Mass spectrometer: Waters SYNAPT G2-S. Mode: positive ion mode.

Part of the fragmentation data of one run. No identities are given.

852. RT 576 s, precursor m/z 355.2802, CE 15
Dominant [>70%] | 355.276,355.283
Trace [<10%] | 127.880,181.058,201.089,215.129,225.900,244.036,250.875,250.934,253.180,257.176,266.044,276.950,280.005,313.319,315.184,336.968

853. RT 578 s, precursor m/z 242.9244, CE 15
Dominant [>70%] | 124.087,161.941,199.120
Major [30-70%] | 116.056,118.065,136.087,161.981,162.092,162.122,171.087,171.106,174.113,185.891,188.131,190.063,198.126,202.157,212.200

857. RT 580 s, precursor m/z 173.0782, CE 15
Dominant [>70%] | 117.057,144.080
Major [30-70%] | 105.057,121.079,132.080,135.043,142.074,143.072,146.079,147.082,149.106,157.086,158.070
Minor [10-30%] | 160.114,161.831

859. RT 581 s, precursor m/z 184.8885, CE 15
Dominant [>70%] | 100.957,107.073,172.045
Major [30-70%] | 115.083,118.065,147.091,154.064,155.073,162.088,170.094,173.123

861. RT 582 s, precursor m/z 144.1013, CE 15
Dominant [>70%] | 144.102
Major [30-70%] | 102.961,104.855,105.856,105.954,114.919,123.064,134.050,139.980,141.104
Minor [10-30%] | 100.874,100.995,114.091,115.053,118.065,132.131,137.116,140.904

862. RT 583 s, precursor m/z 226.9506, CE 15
Dominant [>70%] | 135.096,143.062,158.924,170.068,171.089,175.095,184.087,210.105,221.131
Major [30-70%] | 106.067,107.062,139.144,145.077,146.084,148.079,162.097,200.096,218.784

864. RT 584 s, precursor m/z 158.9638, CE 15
Dominant [>70%] | 118.067,132.078
Major [30-70%] | 116.049,117.057,135.081,146.071
Minor [10-30%] | 139.995,143.074

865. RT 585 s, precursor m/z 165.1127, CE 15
Dominant [>70%] | 150.024
Major [30-70%] | 109.077,122.096,124.087,136.076,148.110
Minor [10-30%] | 106.051,123.939,139.055

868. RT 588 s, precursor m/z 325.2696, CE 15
Dominant [>70%] | 325.269
Minor [10-30%] | 173.096,178.120,185.210,186.223,200.866,201.130,202.136,227.102,241.139,281.298,306.196
Trace [<10%] | 144.043,186.100,280.157,285.122,308.143,311.185

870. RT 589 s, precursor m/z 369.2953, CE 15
Dominant [>70%] | 369.294
Minor [10-30%] | 184.887
Trace [<10%] | 109.066,117.997,159.099,164.921,196.111,216.947,222.897,223.006,286.074,300.163,300.885,314.207,324.326,327.084,330.164,331.228

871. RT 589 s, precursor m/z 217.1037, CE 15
Dominant [>70%] | 109.066,120.082,173.093,176.102,177.045
Major [30-70%] | 107.059,132.068,134.072,135.095,143.076,144.068,151.032,155.085,161.052

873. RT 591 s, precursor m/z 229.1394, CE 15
Dominant [>70%] | 109.914,131.058,138.036,154.079,180.803,226.957,229.140
Major [30-70%] | 108.019,108.071,120.148,132.066,132.081,146.042,153.125,169.079,172.085,197.969,210.907

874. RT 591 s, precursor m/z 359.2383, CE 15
Dominant [>70%] | 359.240
Major [30-70%] | 359.233
Minor [10-30%] | 185.115,241.293
Trace [<10%] | 117.070,117.955,139.044,167.054,171.112,171.209,184.884,207.081,224.026,226.270,245.273,267.288,300.895,313.110

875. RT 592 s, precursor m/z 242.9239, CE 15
Dominant [>70%] | 168.081
Major [30-70%] | 123.093,128.060,148.076,154.075,176.105,184.076,187.100,190.133,200.102,202.158,203.125,212.093,213.090,214.140,216.087,227.125,239.014

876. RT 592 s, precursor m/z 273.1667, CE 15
Dominant [>70%] | 273.164
Major [30-70%] | 158.977
Minor [10-30%] | 143.885,150.028,160.094,161.932,164.073,174.126,176.144,178.088,188.891,189.109,191.159,192.155,198.137,208.106,214.097,256.128

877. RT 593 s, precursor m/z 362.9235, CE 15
Dominant [>70%] | 200.861,212.070,281.902
Major [30-70%] | 121.086,125.869,162.997,173.110,296.211,344.143

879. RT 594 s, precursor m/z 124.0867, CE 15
Dominant [>70%] | 103.076,108.021,109.114,121.954,124.090
Major [30-70%] | 109.077,116.121,121.003,124.085

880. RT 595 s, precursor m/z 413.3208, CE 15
Dominant [>70%] | 413.320
Trace [<10%] | 181.865,187.085,213.808,230.143,281.868,297.274,308.197,319.869,332.936,333.913,341.185,369.731,371.844,383.423,391.907,403.034,406.807

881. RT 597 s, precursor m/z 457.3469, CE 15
Dominant [>70%] | 457.347
Minor [10-30%] | 156.039,184.886,218.077,311.083,344.949,423.337
Trace [<10%] | 176.884,184.977,266.012,318.786,320.886,325.059,344.089,345.104,399.177,416.002

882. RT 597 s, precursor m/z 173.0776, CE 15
Dominant [>70%] | 142.079
Major [30-70%] | 117.053
Minor [10-30%] | 117.068,118.059,121.060,130.064,134.007,144.078,147.079,157.043,159.091,161.096

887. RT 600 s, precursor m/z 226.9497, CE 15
Dominant [>70%] | 147.093,156.083
Major [30-70%] | 114.094,146.073,148.088,157.061,168.080,174.090,184.168,185.108,189.106,189.112,196.112,212.101,215.115
Minor [10-30%] | 148.081

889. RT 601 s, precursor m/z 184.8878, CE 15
Dominant [>70%] | 128.046,146.070,156.082
Major [30-70%] | 131.060,145.077,146.082,152.943,158.043,159.991,160.087

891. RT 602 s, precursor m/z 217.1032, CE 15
Dominant [>70%] | 146.094,194.772,217.105
Major [30-70%] | 100.138,107.905,112.875,115.128,117.132,118.050,121.082,139.940,143.070,147.093,160.088,165.970,174.124,178.222,185.230

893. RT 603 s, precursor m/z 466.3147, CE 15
Dominant [>70%] | 466.315
Minor [10-30%] | 356.294,445.835
Trace [<10%] | 136.990,182.055,186.908,197.022,244.964,290.173,299.343,327.186,404.420,428.194,429.182,445.309,449.215

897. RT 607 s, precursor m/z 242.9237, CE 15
Dominant [>70%] | 104.857,144.079,184.091,214.033
Major [30-70%] | 101.857,135.106,143.065,143.144,143.857,157.188,158.874,168.985,194.809,217.789,220.920,225.232,227.131,239.915

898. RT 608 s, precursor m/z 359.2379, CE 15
Dominant [>70%] | 359.237
Trace [<10%] | 106.966,158.030,205.042,224.029,239.052,242.177,258.127,266.143,277.882,298.266,310.902,313.196,315.880,319.166,321.119,329.135,347.109

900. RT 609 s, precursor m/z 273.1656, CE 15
Dominant [>70%] | 273.166
Major [30-70%] | 149.105
Minor [10-30%] | 117.054,124.009,135.095,150.087,158.089,158.972,160.973,163.086,170.061,171.100,204.981,212.239,233.103,244.197,254.246,271.111

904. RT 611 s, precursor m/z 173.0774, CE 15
Dominant [>70%] | 134.070,159.090
Major [30-70%] | 100.061,117.059,130.064,131.073,144.080,147.089,157.074,160.109,161.085,162.090

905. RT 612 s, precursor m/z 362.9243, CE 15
Dominant [>70%] | 189.107,251.077,324.071
Major [30-70%] | 128.142,141.112,146.095,150.994,155.108,278.870

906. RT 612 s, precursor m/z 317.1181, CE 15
Dominant [>70%] | 317.118
Major [30-70%] | 159.077,217.142,236.106
Minor [10-30%] | 150.135,154.079,157.091,163.136,184.885,186.069,229.080,231.105,237.113,259.119,260.037,261.204,264.179

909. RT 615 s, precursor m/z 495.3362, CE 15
Dominant [>70%] | 495.340
Minor [10-30%] | 158.965,226.951,425.925
Trace [<10%] | 140.069,180.908,192.144,229.975,284.268,320.266,361.966,385.032,397.232,404.779,431.115,457.315,465.154,479.948

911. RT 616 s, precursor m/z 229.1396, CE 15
Dominant [>70%] | 186.088
Major [30-70%] | 108.057,109.006,124.076,144.919,147.088,148.088,149.070,149.080,150.071,158.083,163.085,173.104,174.112,188.082,189.109,213.116,215.125

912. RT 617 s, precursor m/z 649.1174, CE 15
Dominant [>70%] | 174.934,242.925,622.358
Major [30-70%] | 106.951,108.036,184.889,200.860,236.972,310.829,330.771,343.035,374.853,400.231,447.822,449.041,490.819,498.243,649.112

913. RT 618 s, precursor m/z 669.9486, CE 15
Dominant [>70%] | 106.951,252.795,283.260,309.077,619.958
Major [30-70%] | 147.081,174.043,184.886,223.986,311.293,312.292,389.202,448.917,450.804,496.911,509.037,554.265,636.377

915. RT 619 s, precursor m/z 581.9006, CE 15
Dominant [>70%] | 106.951,242.845,421.011
Major [30-70%] | 174.057,241.821,242.928,287.798,290.746,349.332,370.063,380.019,384.709,422.983,439.179,487.243,519.867,525.586,549.360

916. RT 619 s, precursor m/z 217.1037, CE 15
Dominant [>70%] | 110.070,120.052,162.110,185.096,192.979,202.110
Major [30-70%] | 109.065,132.101,133.089,147.114,149.031,152.091,156.079,160.084,160.112,179.131,189.808

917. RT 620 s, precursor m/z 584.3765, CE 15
Dominant [>70%] | 584.377
Minor [10-30%] | 174.941,243.927,245.112,254.926,294.943,329.169,337.136,446.057,545.391
Trace [<10%] | 120.000,176.935,226.947,245.732,267.091,314.824,356.838,484.005

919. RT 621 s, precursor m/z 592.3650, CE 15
Dominant [>70%] | 184.892,252.876,313.125,383.392,442.431,447.346
Major [30-70%] | 184.884,185.213,191.027,224.032,254.894,335.216,337.152,337.917,342.867,349.043,351.929,545.929

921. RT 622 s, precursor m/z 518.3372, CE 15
Dominant [>70%] | 518.339
Minor [10-30%] | 121.106,121.926,150.915,207.879,244.168,273.800,322.138,381.302,409.465,417.657,423.393,448.757,482.332
Trace [<10%] | 147.808,481.558,485.512,511.994

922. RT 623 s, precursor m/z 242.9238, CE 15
Dominant [>70%] | 124.088,150.112,188.080,202.158
Major [30-70%] | 122.125,130.064,132.102,141.072,147.068,164.108,166.142,170.083,185.017,195.797,203.152,204.126,211.060,229.171

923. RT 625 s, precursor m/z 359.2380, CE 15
Dominant [>70%] | 359.236
Trace [<10%] | 118.066,181.084,184.972,189.109,204.176,214.118,240.264,305.155,318.201,346.940

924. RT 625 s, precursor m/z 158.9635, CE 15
Dominant [>70%] | 143.075,146.071
Major [30-70%] | 107.073,121.090,133.074,157.091

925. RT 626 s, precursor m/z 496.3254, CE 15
Dominant [>70%] | 158.964
Major [30-70%] | 184.886,223.226,224.030,226.950,480.179
Minor [10-30%] | 150.146,171.113,194.928,228.239,252.942,271.147,273.181,383.194
Trace [<10%] | 226.944

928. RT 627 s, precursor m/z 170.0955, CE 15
Dominant [>70%] | 144.081,170.092
Major [30-70%] | 115.007,116.061,117.059,128.065,130.933,130.978,131.059,168.082,170.098
Minor [10-30%] | 133.076,168.195

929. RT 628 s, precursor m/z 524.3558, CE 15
Dominant [>70%] | 524.357
Trace [<10%] | 146.840,148.962,175.108,184.890,184.977,205.802,281.273,282.922,369.223,385.950,394.025,409.322,442.237,470.140,500.303,514.390,521.338

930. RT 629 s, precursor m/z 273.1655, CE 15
Dominant [>70%] | 273.163
Major [30-70%] | 112.113,151.104,162.183,179.108,188.107,196.110,199.128,199.132,216.836,218.161
Minor [10-30%] | 150.103,158.975,177.066,189.085,198.100,200.145,207.163

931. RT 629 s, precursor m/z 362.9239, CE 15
Dominant [>70%] | 225.117,316.153
Major [30-70%] | 131.088,133.089,157.000,158.964,218.119,237.090,282.137,284.800,309.078,322.876

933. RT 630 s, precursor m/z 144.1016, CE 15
Dominant [>70%] | 104.125,144.100
Major [30-70%] | 103.955,110.849,111.044,113.944,118.063,121.152,127.171,129.833,132.055,142.040
Minor [10-30%] | 105.015,105.957,127.894,129.057,135.978,140.905

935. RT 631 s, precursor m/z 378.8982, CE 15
Dominant [>70%] | 104.996,257.847,322.659,339.157
Major [30-70%] | 120.080,174.057,204.129,319.160,352.349,376.358

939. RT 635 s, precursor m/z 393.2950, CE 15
Dominant [>70%] | 393.295
Trace [<10%] | 106.970,132.896,136.124,176.925,202.032,208.010,278.974,292.295,295.020,317.772,324.290,341.394,347.774,350.379,371.289,374.915,387.904

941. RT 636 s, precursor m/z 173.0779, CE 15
Dominant [>70%] | 118.063,132.083,147.071,160.086,161.094
Major [30-70%] | 117.058,118.023,120.056,131.056,145.076,145.088,147.099,156.082,157.075

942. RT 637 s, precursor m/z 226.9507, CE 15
Dominant [>70%] | 129.044,134.093,147.090,157.112,187.107,212.096
Major [30-70%] | 103.056,107.060,120.080,134.075,148.087,153.067,173.104,184.095,210.103,212.066,215.141

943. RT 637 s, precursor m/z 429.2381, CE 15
Dominant [>70%] | 311.287,311.296
Major [30-70%] | 312.301,425.285
Minor [10-30%] | 158.967,194.143,196.204,201.113,219.040,307.133,309.154,316.184,425.322

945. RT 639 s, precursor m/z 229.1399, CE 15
Dominant [>70%] | 116.857,148.086
Major [30-70%] | 112.077,116.840,118.068,133.878,139.044,142.840,158.962,171.924,173.081,179.834,185.086,185.170,217.249,217.264,219.023,229.141

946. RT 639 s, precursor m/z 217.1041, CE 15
Dominant [>70%] | 103.055,135.069,146.832,148.088,174.124,187.104
Major [30-70%] | 115.055,122.072,132.078,144.081,149.093,161.080,161.107,166.066,176.840,202.107,202.120,203.084

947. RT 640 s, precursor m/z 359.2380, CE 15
Dominant [>70%] | 359.240
Trace [<10%] | 121.080,132.080,158.032,162.129,182.070,191.778,217.103,220.133,260.964,262.144,264.170,273.206,287.191,301.142,303.155,315.144,348.950

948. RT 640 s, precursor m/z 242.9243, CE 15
Dominant [>70%] | 119.061,128.061,131.060,174.085
Major [30-70%] | 123.057,123.083,124.085,130.065,137.085,140.047,148.086,159.092,161.080,186.102,197.081,202.098,203.128,227.128

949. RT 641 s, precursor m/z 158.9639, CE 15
Dominant [>70%] | 140.140,147.079
Major [30-70%] | 145.078

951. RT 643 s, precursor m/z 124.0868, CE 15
Dominant [>70%] | 107.060

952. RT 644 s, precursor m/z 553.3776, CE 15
Dominant [>70%] | 553.376
Trace [<10%] | 158.962,159.080,214.968,216.088,216.919,218.047,224.029,251.157,257.844,269.197,284.823,329.056,345.161,357.144,454.783,487.217,551.625
